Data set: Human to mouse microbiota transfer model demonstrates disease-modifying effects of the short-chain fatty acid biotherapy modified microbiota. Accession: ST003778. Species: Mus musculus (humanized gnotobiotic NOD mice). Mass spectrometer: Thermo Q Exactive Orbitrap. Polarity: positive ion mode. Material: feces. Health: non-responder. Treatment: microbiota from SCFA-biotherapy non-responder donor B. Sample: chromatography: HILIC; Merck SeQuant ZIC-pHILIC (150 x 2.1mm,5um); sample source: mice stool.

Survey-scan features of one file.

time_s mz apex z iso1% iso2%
370 302.1229 1.1e6 - - -
371 148.0971 1.6e6 - - -
371 351.1676 1.4e6 - - -
371 355.1509 1.0e6 - - -
372 243.0869 4.8e6 - - -
372 186.0766 2.4e6 - - -
372 224.0921 1.8e6 - - -
372 271.1122 1.5e6 - - -
372 246.0976 1.4e6 - - -
372 296.1491 1.4e6 - - -
372 304.1390 1.4e6 - - -
372 100.0828 1.4e6 - - -
372 256.1297 1.3e6 - - -
372 181.0501 1.1e6 - - -
373 313.1382 1.2e6 - - -
374 227.1028 4.9e6 - - -
374 286.1416 2.5e6 - - -
375 398.1445 1.4e6 - - -
375 234.0770 1.2e6 - - -
376 188.0922 1.9e6 - - -
376 408.1656 1.6e6 - - -
376 313.1112 1.2e6 - - -
377 100.0691 1.6e6 - - -
377 162.0765 1.0e6 - - -
379 168.1235 1.1e6 - - -
379 333.1570 1.0e6 - - -
380 285.1569 1.7e6 - - -
380 322.1441 1.1e6 - - -
381 172.0972 2.1e6 - - -
381 141.1138 1.5e6 - - -
381 232.1184 2.0e6 - - -
381 169.0975 1.6e6 - - -
381 259.1657 1.2e6 - - -
381 219.1345 1.0e6 - - -
383 100.0824 1.3e6 - - -
384 165.0549 1.2e6 - - -
386 269.1132 1.5e6 - - -
387 281.0918 2.1e6 - - -
387 383.1532 1.3e6 - - -
387 334.0897 1.3e6 - - -
387 254.0745 1.0e6 - - -
388 100.0823 1.6e6 - - -
390 168.1135 1.3e6 - - -
391 151.0968 2.7e6 - - -
391 174.0765 2.2e6 - - -
392 170.0815 1.9e6 - - -
392 240.0692 1.0e6 - - -
392 370.1495 2.6e6 - - -
392 207.0658 1.2e6 - - -
392 220.1184 1.0e6 - - -
392 295.0799 1.0e6 - - -
393 235.0605 2.3e6 - - -
393 564.1405 1.8e6 - - -
393 152.0709 1.2e6 - - -
396 100.0630 1.6e6 - - -
396 100.0689 1.6e6 - - -
399 235.1080 4.2e6 - - -
399 309.0375 3.4e6 1 19 -
399 100.0872 2.3e6 - - -
401 271.0510 1.7e6 - - -
401 248.1139 1.6e6 - - -
402 100.0832 1.8e6 - - -
403 134.0814 2.9e6 - - -
405 225.0764 2.9e6 - - -
405 100.0880 1.3e6 - - -
406 100.0652 1.6e6 - - -
415 100.0690 1.3e6 - - -
416 192.1387 1.3e6 - - -
417 130.1593 1.2e6 - - -
421 124.0395 3.2e6 - - -
421 155.0818 2.5e6 - - -
422 124.0589 2.4e6 - - -
422 276.1961 2.1e6 - - -
428 100.0872 1.5e6 - - -
440 103.0867 2.3e6 - - -
440 119.0818 2.1e6 - - -
443 146.9806 1.2e6 - - -
445 144.9825 2.4e6 - - -
447 518.3491 1.2e6 - - -
447 594.3372 1.2e6 - - -
450 333.1563 1.0e6 - - -
451 630.2983 3.6e6 1 41 16
451 405.2178 2.6e6 1 25 -
451 456.3312 1.9e6 - - -
451 249.1270 1.7e6 - - -
451 291.1959 1.0e6 - - -
452 362.2541 3.3e6 - - -
452 351.1544 3.2e6 - - -
452 452.3217 1.8e6 - - -
452 389.1710 1.5e6 - - -
452 325.0921 1.4e6 - - -
452 309.2067 1.4e6 - - -
452 623.2811 1.3e6 1 49 -
452 329.1506 1.2e6 - - -
452 295.1086 1.2e6 - - -
452 298.1470 1.1e6 - - -
452 293.2122 1.0e6 - - -
453 355.1869 2.2e6 - - -
453 318.2032 1.8e6 - - -
453 568.3411 1.7e6 1 34 -
